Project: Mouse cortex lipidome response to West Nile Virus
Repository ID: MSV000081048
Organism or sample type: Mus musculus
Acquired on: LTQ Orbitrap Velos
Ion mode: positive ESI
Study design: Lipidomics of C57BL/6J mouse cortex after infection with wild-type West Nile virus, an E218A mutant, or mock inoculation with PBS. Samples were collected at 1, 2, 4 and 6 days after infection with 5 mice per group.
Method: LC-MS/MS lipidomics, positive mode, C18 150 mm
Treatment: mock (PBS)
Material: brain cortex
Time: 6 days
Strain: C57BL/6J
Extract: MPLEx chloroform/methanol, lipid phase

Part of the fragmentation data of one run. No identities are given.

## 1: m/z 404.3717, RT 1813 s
# m/z	Relative intensity
330.245	999
137.018	288
329.242	171
404.377	123
387.263	118
321.217	78
388.255	48

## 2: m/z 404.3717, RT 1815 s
# m/z	Relative intensity
330.246	999
387.408	276
136.989	128
329.187	121
341.199	96
386.403	82
321.377	69
344.182	48
359.372	45
320.250	44

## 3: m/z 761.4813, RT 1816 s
# m/z	Relative intensity
184.073	999
219.174	203
185.077	117

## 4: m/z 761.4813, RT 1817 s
# m/z	Relative intensity
219.044	999
744.198	333
688.356	158
183.951	127
632.162	115
203.119	71
576.328	59
687.722	52

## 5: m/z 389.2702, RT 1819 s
# m/z	Relative intensity
372.251	999
306.181	486
205.990	247
170.068	99

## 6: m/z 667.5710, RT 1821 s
# m/z	Relative intensity
609.503	999
649.328	741
280.294	356
296.300	354
399.229	329
526.437	288
354.403	255
188.133	184
593.413	175
650.092	165

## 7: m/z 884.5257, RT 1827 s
# m/z	Relative intensity
184.073	999
797.507	369
513.232	164
341.303	138
465.235	126
167.979	70
124.938	48

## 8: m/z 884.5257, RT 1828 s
# m/z	Relative intensity
797.658	999
866.668	819
699.548	357
848.646	153
799.164	110
852.520	83
825.630	77
600.313	69
624.592	68
786.692	61

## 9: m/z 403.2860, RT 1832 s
# m/z	Relative intensity
386.279	999
320.207	527
206.018	231
170.025	111
384.410	103
366.281	75

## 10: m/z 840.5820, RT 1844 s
# m/z	Relative intensity
184.073	999
207.997	410
341.304	160
655.565	109
657.508	91
633.582	84
699.519	66
681.498	66
120.966	65
167.979	60

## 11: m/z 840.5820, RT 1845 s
# m/z	Relative intensity
822.543	999
655.697	451
699.591	232
781.389	195
753.546	151
797.507	115
804.552	98
742.673	96
681.616	65
782.552	61

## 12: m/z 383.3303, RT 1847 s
# m/z	Relative intensity
365.384	999
247.185	159
323.222	118
311.267	80
185.214	77
301.233	63
325.388	53
285.218	51
338.995	47
333.403	45

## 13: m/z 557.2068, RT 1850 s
# m/z	Relative intensity
540.216	999
183.090	132
539.579	122
339.985	116

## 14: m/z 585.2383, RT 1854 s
# m/z	Relative intensity
521.560	999
522.589	559
539.571	282
341.399	258
567.446	255
540.506	190
576.417	156
568.343	142
527.410	119
449.505	103

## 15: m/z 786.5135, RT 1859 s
# m/z	Relative intensity
743.351	999
645.568	165
562.513	158
769.508	138
433.332	100
768.566	100
663.471	96
563.399	74
730.457	67
184.044	65

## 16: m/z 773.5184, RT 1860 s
# m/z	Relative intensity
756.568	999
730.402	918
632.385	147
755.455	108
729.525	107
549.382	98
650.493	94
675.578	76
226.002	70
224.973	51

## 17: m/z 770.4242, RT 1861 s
# m/z	Relative intensity
727.397	999
548.344	195
629.407	171
647.420	119
222.997	104
753.404	65
341.271	44

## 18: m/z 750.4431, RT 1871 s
# m/z	Relative intensity
750.443	999
314.110	233
532.276	205
370.173	84
184.073	81
219.173	77
152.006	41
241.156	20
588.340	17
185.093	15

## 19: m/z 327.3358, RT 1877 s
# m/z	Relative intensity
250.951	999
309.214	275
281.256	212
310.232	149
174.878	122
267.199	113
255.282	86
253.094	79
291.183	62
177.123	58

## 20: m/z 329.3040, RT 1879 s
# m/z	Relative intensity
311.333	999
253.010	895
251.018	423
175.009	145
255.245	121
284.306	86
215.248	82
257.208	82
312.177	81
209.203	77

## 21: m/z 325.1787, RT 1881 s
# m/z	Relative intensity
307.259	999
308.293	989
269.235	168
279.322	114
207.065	91
135.122	62
227.248	60
213.125	59
212.118	54
280.307	53

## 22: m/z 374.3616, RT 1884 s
# m/z	Relative intensity
356.058	999
333.186	669
357.149	485
291.992	435
329.364	330
116.997	306
329.974	302
188.111	267
303.247	243
254.279	183

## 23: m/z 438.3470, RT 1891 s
# m/z	Relative intensity
393.295	999
392.340	225
420.355	83
421.382	41

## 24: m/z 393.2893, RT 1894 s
# m/z	Relative intensity
281.111	999
280.211	815
149.049	763
149.958	579
375.305	391
113.131	354
151.032	333
263.160	330
279.322	230
262.187	219

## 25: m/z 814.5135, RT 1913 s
# m/z	Relative intensity
673.606	999
796.518	755
727.371	413
771.646	270
778.697	176
655.587	157
629.519	96
341.397	95
797.444	87
755.474	83

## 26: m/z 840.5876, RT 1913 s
# m/z	Relative intensity
184.073	999
207.997	635
341.305	262
699.515	149
655.568	121
633.580	108
120.966	105
681.505	97
294.315	68
310.308	55

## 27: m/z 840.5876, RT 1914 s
# m/z	Relative intensity
822.598	999
655.592	390
804.533	250
699.608	199
740.601	181
781.595	130
753.533	102
742.360	91
681.580	88
797.492	87

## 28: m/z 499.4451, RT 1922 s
# m/z	Relative intensity
289.096	999
454.510	219
481.454	168
482.528	131
441.320	109
367.310	76
380.142	69
439.460	67
436.341	59
243.101	55

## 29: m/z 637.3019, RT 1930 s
# m/z	Relative intensity
581.241	999
330.245	643
329.242	467
525.179	455
393.085	216
331.248	213
637.294	99
337.023	99
469.116	65

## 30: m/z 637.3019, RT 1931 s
# m/z	Relative intensity
581.261	999
330.264	318
329.299	302

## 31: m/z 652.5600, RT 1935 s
# m/z	Relative intensity
342.262	999
369.284	954
634.709	606
341.303	566
367.283	515
384.350	490
620.789	471
157.018	454
183.082	409
161.084	348

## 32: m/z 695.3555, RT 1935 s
# m/z	Relative intensity
329.242	999
330.245	340
341.304	172
527.193	121
354.107	94
428.146	86
583.262	76
331.249	76
256.131	66
184.072	65

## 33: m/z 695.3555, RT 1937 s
# m/z	Relative intensity
639.378	999
636.593	507
329.405	449
354.203	367
635.549	289
330.301	224
676.627	136
515.368	103
491.310	103
256.078	98

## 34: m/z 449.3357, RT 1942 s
# m/z	Relative intensity
431.385	999
432.315	219
389.360	91
391.394	60
405.406	55
305.289	52
433.226	42
267.132	41

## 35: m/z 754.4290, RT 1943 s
# m/z	Relative intensity
711.494	999
631.436	610
448.406	204
737.521	187
655.503	178
694.613	176
736.552	148
363.130	145
461.080	130
532.417	117

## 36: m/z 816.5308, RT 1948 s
# m/z	Relative intensity
184.073	999
341.304	262
395.315	130
633.506	113
675.521	60
299.200	52

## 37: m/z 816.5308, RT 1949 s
# m/z	Relative intensity
798.608	999
675.548	541
729.384	511
757.583	289
773.557	113
631.473	88
184.018	82
780.644	82
799.474	62
755.540	61

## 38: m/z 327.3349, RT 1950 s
# m/z	Relative intensity
256.263	999
257.266	680
215.070	289
233.035	247
164.920	140
251.046	130
153.070	122
137.024	122

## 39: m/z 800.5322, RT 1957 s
# m/z	Relative intensity
782.598	999
659.497	344
757.383	312
702.581	242
604.530	198
764.600	198
677.653	154
741.415	118
720.560	97
704.475	89

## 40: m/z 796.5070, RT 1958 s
# m/z	Relative intensity
796.505	999
778.504	848
655.454	648
737.508	480
753.527	209
184.077	202
433.329	120
530.686	119
736.700	114
779.462	86

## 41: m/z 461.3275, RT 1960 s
# m/z	Relative intensity
444.289	999
443.339	699
322.289	348
378.252	243
360.266	91
208.022	76
205.997	46

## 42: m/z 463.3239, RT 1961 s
# m/z	Relative intensity
445.363	999
446.312	804
444.351	295
322.322	292
380.266	173
323.309	119
210.018	68
379.286	68
208.003	65
362.263	58

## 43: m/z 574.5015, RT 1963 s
# m/z	Relative intensity
439.375	999
385.331	446
421.367	173
511.433	169
126.128	153
367.320	150
255.890	131
314.145	119
529.222	115
292.808	114

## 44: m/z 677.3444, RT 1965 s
# m/z	Relative intensity
659.405	999
370.304	741
369.248	685
371.225	465
559.367	378
592.200	355
658.663	340
620.942	322
616.352	281
339.246	276

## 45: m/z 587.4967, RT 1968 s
# m/z	Relative intensity
393.279	999
570.260	456
569.451	446
376.248	264
542.362	246
417.315	232
524.516	193
527.558	183
471.446	127
528.907	121

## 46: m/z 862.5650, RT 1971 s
# m/z	Relative intensity
207.998	999
775.520	776
721.500	595
184.073	340
120.966	203
819.474	200
679.489	109
491.250	109
703.485	106
164.919	94

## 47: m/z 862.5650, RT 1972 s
# m/z	Relative intensity
775.643	999
819.532	848
862.570	670
721.443	391
844.597	358
739.648	262
677.609	208
207.974	179
592.483	175
826.561	165

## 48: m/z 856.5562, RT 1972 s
# m/z	Relative intensity
184.073	999
769.471	991
341.303	96
463.220	83
465.236	80
207.997	60
394.054	44

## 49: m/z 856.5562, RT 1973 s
# m/z	Relative intensity
769.611	999
838.630	575
770.364	272
572.311	203
715.585	144
820.568	93
813.696	88
798.597	84
839.715	83
574.356	83

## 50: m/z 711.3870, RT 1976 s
# m/z	Relative intensity
653.534	999
626.077	707
693.635	552
652.674	470
613.766	414
540.476	395
590.627	306
612.659	276
591.559	255
541.227	242

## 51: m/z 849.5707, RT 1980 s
# m/z	Relative intensity
219.173	999
350.170	398
184.074	196
106.858	79
526.236	64
470.675	60
505.730	57
831.690	57
514.799	55
747.974	55

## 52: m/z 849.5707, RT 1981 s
# m/z	Relative intensity
786.512	999
568.386	849
350.220	351
831.613	187
762.620	132
806.610	74
764.769	67
763.911	61
635.476	57
832.727	55

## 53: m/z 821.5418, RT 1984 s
# m/z	Relative intensity
603.333	999
183.950	817
803.524	750
384.191	429
777.569	419
680.566	406
698.537	381
602.454	275
734.638	238
636.486	195

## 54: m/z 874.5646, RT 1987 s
# m/z	Relative intensity
856.528	999
689.675	850
787.576	305
831.579	283
842.605	182
746.686	179
814.836	170
789.105	168
760.635	141
652.454	141

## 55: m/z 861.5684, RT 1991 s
# m/z	Relative intensity
592.248	999
648.201	223
843.676	198
498.340	169
802.483	114
676.566	107
486.329	102
774.660	74
818.411	59
554.502	43

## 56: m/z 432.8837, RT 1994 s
# m/z	Relative intensity
320.889	999
322.907	733
415.134	210
318.901	130
210.973	128
416.247	119
208.846	56

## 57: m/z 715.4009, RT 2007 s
# m/z	Relative intensity
659.364	999
603.299	109

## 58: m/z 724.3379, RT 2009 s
# m/z	Relative intensity
625.606	999
706.544	634
626.606	624
583.618	296
705.557	269
364.370	157
539.657	142
582.527	132
679.561	111
361.328	109

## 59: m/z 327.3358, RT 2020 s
# m/z	Relative intensity
98.984	999
233.036	298
153.070	178
164.921	147
174.992	126
251.047	115
215.071	86
229.099	84
309.062	67
171.080	63

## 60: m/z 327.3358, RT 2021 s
# m/z	Relative intensity
250.934	999
281.301	375
309.075	274
252.850	80
310.305	74
299.275	71
266.974	52
217.047	48
139.142	47
283.068	45

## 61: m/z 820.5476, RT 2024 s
# m/z	Relative intensity
183.996	999
679.601	290
820.551	268
777.607	225
802.522	176
761.534	171
733.583	71
697.442	57

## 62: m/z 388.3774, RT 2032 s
# m/z	Relative intensity
221.110	999
128.953	784
119.085	743
133.086	490
129.123	381
170.159	376
270.137	375
356.228	347
233.175	344
97.866	341

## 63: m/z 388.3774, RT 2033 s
# m/z	Relative intensity
343.190	999
371.272	712
370.335	647
325.262	497
163.093	313
328.346	282
302.227	205
303.085	174
297.233	146
332.194	146

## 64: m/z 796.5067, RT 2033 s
# m/z	Relative intensity
184.073	999
613.480	180
266.283	170
146.981	80
124.999	58
109.065	42

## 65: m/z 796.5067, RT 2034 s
# m/z	Relative intensity
737.426	999
796.496	983
655.514	799
778.551	738
184.095	401
673.576	174
753.517	157
698.630	147
433.440	137
613.542	137

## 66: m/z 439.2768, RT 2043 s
# m/z	Relative intensity
221.110	999
439.276	171
219.174	142

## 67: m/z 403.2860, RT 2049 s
# m/z	Relative intensity
386.262	999
320.188	483
206.027	254
170.053	111
384.352	75
385.380	68

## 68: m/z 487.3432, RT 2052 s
# m/z	Relative intensity
470.343	999
469.389	668
348.315	337
404.288	270
386.309	98
208.062	92
471.352	85
206.097	41

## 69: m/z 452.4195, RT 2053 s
# m/z	Relative intensity
407.426	999
434.451	452
435.392	374
366.939	172
364.291	117
378.392	107
249.103	102
425.061	99
332.041	86
389.164	85

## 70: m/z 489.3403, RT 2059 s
# m/z	Relative intensity
472.357	999
471.352	998
348.327	261
406.295	245
470.352	208
349.349	132
473.332	132
405.261	112
388.365	84
208.050	80

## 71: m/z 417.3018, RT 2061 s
# m/z	Relative intensity
400.325	999
334.236	529
206.006	289
170.050	108
214.270	48
401.343	47
399.472	47

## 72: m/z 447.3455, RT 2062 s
# m/z	Relative intensity
429.289	999
289.127	171
430.197	101
411.212	79
141.095	56
373.121	47
431.218	41

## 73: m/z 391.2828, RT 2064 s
# m/z	Relative intensity
279.126	999
148.962	888
113.098	270
261.111	238
166.995	200

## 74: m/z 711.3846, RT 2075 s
# m/z	Relative intensity
666.148	999
612.662	673
653.508	586
693.493	516
666.793	285
591.564	211
626.182	207
594.209	173
607.667	171
590.615	169

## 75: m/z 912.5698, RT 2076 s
# m/z	Relative intensity
509.203	999
510.206	930
527.213	514
528.217	466
385.273	150
176.992	135
124.937	99
584.246	60
373.212	54
374.214	49

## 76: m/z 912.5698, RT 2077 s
# m/z	Relative intensity
912.563	999
509.220	500
510.257	318
385.256	243
511.273	42
825.547	32

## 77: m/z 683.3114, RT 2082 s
# m/z	Relative intensity
666.352	999
638.449	189
665.582	119

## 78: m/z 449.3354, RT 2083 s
# m/z	Relative intensity
431.299	999
235.080	838
180.038	213
350.241	190
206.053	173
371.195	122
432.282	99
226.252	48
123.116	45
109.101	44

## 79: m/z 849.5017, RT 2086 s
# m/z	Relative intensity
665.537	999
832.684	163
763.439	75
807.675	57

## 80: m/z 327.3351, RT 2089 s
# m/z	Relative intensity
98.984	999
233.036	333
153.070	193
251.047	163
174.991	145
164.921	112
215.070	86
229.101	80
95.086	68
192.828	54

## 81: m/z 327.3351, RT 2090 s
# m/z	Relative intensity
250.998	999
309.173	249
281.228	228
174.836	86
267.174	64
283.143	64
285.171	56
282.128	50
227.240	48
310.153	45

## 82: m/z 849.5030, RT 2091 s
# m/z	Relative intensity
385.319	999
831.648	676
664.365	198
806.598	167
762.778	164
819.458	163
695.611	161
775.488	161
708.567	134
621.516	129

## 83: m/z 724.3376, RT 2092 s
# m/z	Relative intensity
625.490	999
706.582	480
626.511	458
583.512	193
603.800	163
705.580	146
707.655	146
651.288	102
638.980	89
678.917	80

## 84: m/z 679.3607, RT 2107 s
# m/z	Relative intensity
661.659	999
662.484	341
456.407	150
619.396	142
592.825	140
347.378	139
623.444	131
621.438	125
469.768	115
279.177	103

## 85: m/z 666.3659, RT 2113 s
# m/z	Relative intensity
621.309	999
509.184	414
565.246	133
335.176	99
279.114	98
453.121	82
271.205	75
433.153	64
223.051	44

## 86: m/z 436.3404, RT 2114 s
# m/z	Relative intensity
391.339	999
419.375	305
323.834	208
418.502	165
320.967	151
322.752	137
351.192	111
324.932	110
154.104	108
172.124	99

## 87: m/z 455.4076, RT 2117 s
# m/z	Relative intensity
224.054	999
223.051	935
399.065	776
225.056	682
241.062	269
242.064	265
398.062	230
128.953	209
243.067	169
313.322	164

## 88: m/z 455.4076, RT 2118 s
# m/z	Relative intensity
399.106	999
398.133	375
224.098	227
223.065	209
400.149	98
224.988	87
388.713	81
427.417	42
279.160	41

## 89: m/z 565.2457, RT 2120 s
# m/z	Relative intensity
509.185	999
335.128	159
271.143	90
453.155	55

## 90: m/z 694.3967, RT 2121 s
# m/z	Relative intensity
638.390	999
676.336	327
649.538	319
597.179	275
637.409	258
640.161	254
353.084	169
623.364	164
651.328	148
609.873	110

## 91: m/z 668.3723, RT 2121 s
# m/z	Relative intensity
623.315	999
511.190	359
510.188	215
435.159	155
434.157	148
223.051	146
455.126	139
454.126	127
280.117	116
622.314	114

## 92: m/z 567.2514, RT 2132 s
# m/z	Relative intensity
511.255	999
510.298	306
378.106	135
337.249	123
335.178	115
272.274	105
336.146	105
455.244	94
454.269	90
280.103	72

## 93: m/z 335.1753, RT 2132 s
# m/z	Relative intensity
279.070	999
271.260	587
243.276	485
223.098	394
215.217	199
277.179	184
281.150	124
192.960	68
213.065	67
283.140	55

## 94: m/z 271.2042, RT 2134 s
# m/z	Relative intensity
215.229	999
159.124	201

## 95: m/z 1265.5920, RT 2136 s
# m/z	Relative intensity
644.276	999
645.411	774
643.366	340
646.298	45

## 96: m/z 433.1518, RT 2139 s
# m/z	Relative intensity
377.104	999
321.050	405
279.158	387
245.020	216
215.087	149
223.111	128

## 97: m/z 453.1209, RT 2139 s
# m/z	Relative intensity
223.052	999
453.123	577
397.060	498
241.063	330
279.115	114
297.125	67
159.081	66
175.016	56

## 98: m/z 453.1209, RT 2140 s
# m/z	Relative intensity
397.045	999
222.979	222
279.062	79

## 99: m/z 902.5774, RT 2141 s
# m/z	Relative intensity
815.540	999
574.316	229
872.224	115
501.866	103
816.637	82
845.309	77
510.206	75
885.555	65
619.202	55
801.781	54

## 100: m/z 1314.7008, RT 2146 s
# m/z	Relative intensity
1232.681	999
1270.090	838
540.861	631
1281.213	558
1130.438	547
1258.618	531
1296.820	527
953.607	477
799.582	476
1286.736	368
